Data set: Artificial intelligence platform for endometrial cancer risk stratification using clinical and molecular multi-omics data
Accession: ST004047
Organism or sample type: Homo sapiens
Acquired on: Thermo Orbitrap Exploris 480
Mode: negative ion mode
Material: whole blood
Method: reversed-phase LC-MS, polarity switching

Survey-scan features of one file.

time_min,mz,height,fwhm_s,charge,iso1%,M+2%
0.55,217.003,6.1e7,3,1,6,1
0.56,359.015,2.1e7,3,1,22,14
0.57,236.992,1.1e7,3,1,16,13
0.57,379.004,9.5e6,3,1,39,-
0.59,343.037,8.7e7,3,1,34,25
0.59,301.026,7.6e7,3,1,30,28
0.59,485.049,1.3e7,2,-,-,-
0.60,425.040,7.8e6,3,1,28,25
0.61,201.025,2.0e8,5,1,11,14
0.61,507.043,2.1e7,3,1,39,30
0.61,589.046,9.6e6,3,1,47,35
0.62,141.017,1.1e8,3,-,-,-
0.62,447.035,8.3e7,2,1,25,14
0.62,283.028,5.7e7,3,1,17,13
0.62,365.031,5.3e7,3,1,22,13
0.62,469.029,2.1e7,2,-,-,-
0.62,529.038,2.0e7,2,1,25,-
0.62,463.009,1.2e7,2,1,26,-
0.62,693.044,8.3e6,2,-,-,-
0.64,343.995,1.1e8,3,1,11,-
0.64,357.029,7.1e7,3,1,8,-
0.64,737.047,8.3e6,3,-,-,-
0.64,341.999,7.8e6,3,-,-,-
0.65,291.083,8.8e9,3,1,11,2
0.65,313.065,9.1e8,3,1,11,2
0.65,335.047,4.0e8,3,1,11,2
0.65,247.093,2.1e8,3,1,9,-
0.65,273.073,1.5e8,3,-,-,-
0.65,329.039,1.5e8,3,1,9,6
0.65,313.053,1.5e8,3,1,16,12
0.65,351.022,9.8e7,3,1,8,7
0.65,96.960,7.8e7,3,-,-,-
0.65,671.102,4.3e7,3,1,21,-
0.65,203.104,3.5e7,3,-,-,-
0.65,269.075,3.2e7,3,-,-,-
0.65,225.085,3.0e7,3,-,-,-
0.65,693.084,3.0e7,3,-,-,-
0.65,215.067,2.8e7,3,-,-,-
0.65,187.072,2.7e7,3,-,-,-
0.65,649.120,2.4e7,3,-,-,-
0.65,687.074,2.4e7,3,-,-,-
0.65,145.540,2.3e7,3,-,-,-
0.65,158.106,1.6e7,3,-,-,-
0.65,143.083,1.2e7,3,-,-,-
0.65,233.078,9.1e6,3,-,-,-
0.65,156.023,8.3e6,3,-,-,-
0.65,272.065,7.4e6,3,-,-,-
0.66,164.012,4.8e8,3,-,-,-
0.66,351.012,1.1e8,3,1,8,6
0.66,709.054,2.9e7,3,1,22,-
0.66,146.046,2.4e7,2,-,-,-
0.66,731.034,1.6e7,3,-,-,-
0.66,366.985,1.5e7,3,-,-,-
0.66,725.025,1.3e7,3,-,-,-
0.66,433.014,1.2e7,6,-,-,-
0.66,132.030,8.2e6,3,-,-,-
0.66,747.007,7.9e6,3,-,-,-
0.67,414.988,3.0e7,2,-,-,-
0.67,373.003,2.8e7,4,1,10,-
0.67,430.962,1.5e7,2,-,-,-
0.67,393.006,9.3e6,2,-,-,-
0.67,416.985,8.5e6,2,-,-,-
0.69,268.801,2.9e7,3,-,-,-
0.69,282.778,9.2e6,3,-,-,-
0.69,124.007,8.2e6,9,-,-,-
0.70,270.798,1.8e7,3,-,-,-
0.70,266.804,1.7e7,3,-,-,-
0.70,284.775,1.6e7,3,-,-,-
0.70,292.845,1.5e7,3,-,-,-
0.70,210.842,1.3e7,3,-,-,-
0.70,108.902,1.3e7,3,-,-,-
0.70,290.848,1.1e7,3,-,-,-
0.70,286.772,1.1e7,3,-,-,-
0.70,208.845,1.0e7,3,-,-,-
0.70,110.899,9.4e6,3,-,-,-
0.70,308.819,7.7e6,3,-,-,-
0.71,215.033,6.7e7,5,1,8,30
0.71,116.972,3.0e7,4,1,2,35
0.71,96.922,2.9e7,4,-,-,-
0.71,141.017,2.3e7,3,-,-,-
0.72,171.028,4.3e7,3,1,5,-
0.72,90.028,1.2e7,2,-,-,-
0.73,269.088,2.8e7,7,1,10,-
0.74,146.983,8.8e7,8,1,4,35
0.75,201.038,2.2e8,7,1,6,1
0.76,199.022,1.7e7,5,1,8,12
0.77,87.009,3.5e7,5,1,3,3
0.79,128.035,2.6e7,7,1,6,-
0.80,89.024,1.5e9,4,-,-,-
0.80,116.072,1.4e7,3,1,8,-
0.80,145.038,1.0e7,5,-,-,-
0.82,187.042,1.8e7,5,-,-,-
0.83,89.024,2.0e9,8,1,3,1
0.83,224.980,1.3e7,3,-,-,-
0.83,243.062,8.8e6,3,-,-,-
0.84,167.021,6.7e8,3,1,5,1
0.84,135.031,1.6e7,3,-,-,-
0.84,124.015,1.5e7,3,-,-,-
0.84,347.040,1.2e7,3,1,15,-
0.84,168.018,1.1e7,3,-,-,-
0.84,346.056,1.0e7,3,1,11,-
0.85,112.986,1.0e8,3,1,2,-
0.85,335.047,9.1e7,22,1,13,2
0.85,248.960,1.7e7,3,-,-,-
0.85,191.020,1.6e7,9,1,9,-
0.85,649.120,1.4e7,5,1,21,-
0.85,627.138,1.2e7,4,1,26,-
0.86,291.083,1.0e9,12,1,11,2
0.86,103.040,2.1e8,3,1,4,-
0.86,313.065,1.6e8,18,1,11,2
0.86,117.019,3.7e7,3,-,-,-
0.86,247.093,2.2e7,11,1,10,-
0.86,329.039,2.0e7,21,1,12,11
0.86,273.073,1.8e7,9,1,10,-
0.86,78.959,1.2e7,8,-,-,-
0.86,671.102,1.0e7,7,1,27,8
0.86,73.029,9.0e6,3,-,-,-
0.86,693.083,8.2e6,9,-,-,-
0.87,90.028,3.2e7,6,-,-,-
0.87,215.054,2.5e7,3,1,9,-
0.87,96.970,2.2e7,10,-,-,-
0.87,96.960,2.0e7,7,-,-,-
0.88,146.983,2.7e7,7,-,-,-
0.88,351.021,2.5e7,23,1,12,-
0.88,224.999,2.1e7,6,1,7,-
0.88,115.040,1.5e7,3,-,-,-
0.88,144.067,8.7e6,3,-,-,-
0.91,117.056,5.9e7,3,1,5,-
0.91,373.003,2.0e7,27,-,-,-
0.91,229.069,1.7e7,3,-,-,-
0.91,78.959,1.3e7,3,-,-,-
0.92,357.029,5.0e7,28,-,-,-
0.93,116.972,8.5e6,5,-,-,-
0.94,78.959,1.0e7,4,-,-,-
0.96,89.024,3.8e8,8,1,3,-
0.97,171.027,3.0e7,18,-,-,-
0.97,116.972,8.3e6,14,-,-,-
0.97,116.072,7.5e6,8,-,-,-
1.00,145.038,9.1e7,7,1,3,-
1.00,123.043,3.9e7,7,1,2,-
1.00,112.986,1.8e7,6,-,-,-
1.02,164.011,7.4e7,11,2,11,-
1.02,313.053,1.2e7,8,1,15,9
1.02,145.540,1.2e7,13,-,-,-
1.02,439.032,1.1e7,17,-,-,-
1.03,130.087,3.0e7,8,-,-,-
1.12,112.986,1.2e7,10,-,-,-
1.12,242.101,1.1e7,21,-,-,-
1.19,130.087,4.6e7,10,1,7,-
1.19,212.090,2.3e7,17,1,9,-
1.23,167.021,1.6e8,10,1,6,1
1.25,180.067,1.8e7,10,1,10,-
1.26,141.017,6.9e7,31,1,5,1
1.26,387.026,1.2e7,23,1,12,-
1.29,305.023,1.3e7,24,1,9,-
1.33,135.031,1.3e7,10,-,-,-
1.41,103.040,3.0e7,9,1,5,1
1.41,185.043,8.8e6,9,1,6,-
1.44,346.056,9.9e6,7,1,11,-
1.52,243.062,1.0e7,5,1,12,-
1.60,103.040,1.5e7,3,1,4,-
1.60,267.073,1.0e7,3,1,10,-
1.63,115.040,2.5e7,3,1,6,-
1.63,96.960,1.1e7,10,-,-,-
1.71,276.085,8.8e6,5,1,16,-
1.71,154.062,7.8e6,37,1,7,-
1.72,164.072,2.1e8,5,1,10,-
1.72,343.994,9.8e7,157,-,-,-
1.72,351.132,2.4e7,4,1,20,3
1.72,246.075,2.3e7,7,1,13,-
1.72,147.045,2.1e7,5,1,10,-
1.72,222.030,1.1e7,6,1,9,32
1.72,306.083,1.0e7,9,1,21,14
1.76,89.024,2.6e7,17,-,-,-
1.76,344.998,1.3e7,153,1,17,-
1.77,96.960,7.7e6,17,-,-,-
1.89,201.025,2.9e7,97,-,-,-
2.04,89.024,1.8e7,5,-,-,-
2.12,115.040,1.4e7,6,-,-,-
2.14,89.024,1.5e7,15,-,-,-
2.40,89.024,1.3e7,9,-,-,-
2.56,117.056,9.7e6,14,1,6,-
2.71,89.024,1.1e7,6,-,-,-
2.77,217.003,2.9e7,101,-,-,-
2.82,89.024,1.1e7,6,-,-,-
2.92,89.024,1.0e7,12,-,-,-
3.35,89.024,1.1e7,8,-,-,-
3.45,285.085,1.7e7,14,1,15,-
3.46,225.064,1.1e7,14,1,15,-
3.47,203.082,4.7e8,5,1,12,1
3.47,429.154,4.5e7,4,1,24,4
3.47,355.127,1.4e7,5,1,22,2
3.47,116.050,1.4e7,4,1,9,-
3.47,261.041,8.2e6,6,1,15,33
3.48,89.024,1.1e7,9,-,-,-
3.59,89.024,8.8e6,3,-,-,-
3.67,281.100,1.9e7,10,1,12,2
3.67,211.059,8.7e6,17,1,10,1
3.68,129.056,2.0e8,10,1,6,1
3.70,188.986,2.9e7,5,1,6,4
